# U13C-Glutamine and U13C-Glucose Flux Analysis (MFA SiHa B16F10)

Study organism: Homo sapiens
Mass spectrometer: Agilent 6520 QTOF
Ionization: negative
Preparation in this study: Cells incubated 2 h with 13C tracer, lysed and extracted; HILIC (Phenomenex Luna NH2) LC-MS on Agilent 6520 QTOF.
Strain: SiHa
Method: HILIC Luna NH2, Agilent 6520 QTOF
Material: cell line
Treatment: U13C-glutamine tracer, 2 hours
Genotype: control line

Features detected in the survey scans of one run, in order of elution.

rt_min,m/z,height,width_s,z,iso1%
6.25,283.033,1.5e3,15,-,-
6.25,361.004,1.1e3,22,-,-
6.27,174.956,1.7e3,54,-,-
6.27,802.587,1.3e3,19,1,52
6.27,361.009,1.2e3,37,-,-
6.27,319.100,1.2e3,7,-,-
6.29,225.070,1.1e3,17,-,-
6.30,832.575,1.3e3,43,1,58
6.30,399.112,1.3e3,32,-,-
6.30,698.509,1.1e3,55,-,-
6.30,182.051,9.6e2,14,-,-
6.30,286.103,8.9e2,13,-,-
6.32,372.071,2.0e3,6,-,-
6.32,232.923,1.4e3,21,-,-
6.32,442.136,1.2e3,23,-,-
6.35,261.056,1.1e3,9,-,-
6.37,373.067,1.2e3,9,-,-
6.37,258.920,1.0e3,33,-,-
6.39,220.116,8.9e2,22,-,-
6.40,736.526,1.2e3,49,-,-
6.40,240.077,8.9e2,9,-,-
6.42,373.061,1.3e3,26,-,-
6.42,398.119,1.0e3,40,-,-
6.42,216.039,9.5e2,29,-,-
6.44,802.591,9.8e2,17,-,-
6.45,173.957,1.9e3,130,-,-
6.45,211.076,1.8e3,20,-,-
6.45,377.086,1.6e3,40,-,-
6.45,635.207,1.5e3,39,1,46
6.45,285.046,1.5e3,29,-,-
6.45,192.988,1.2e3,43,-,-
6.45,392.289,1.1e3,64,-,-
6.47,242.173,2.2e3,26,-,-
6.47,168.049,1.0e3,20,-,-
6.49,227.200,1.3e3,35,-,-
6.49,286.100,1.1e3,17,-,-
6.50,880.021,1.4e3,310,-,-
6.50,637.206,8.9e2,38,-,-
6.52,283.029,1.1e3,24,-,-
6.54,176.983,1.2e3,50,-,-
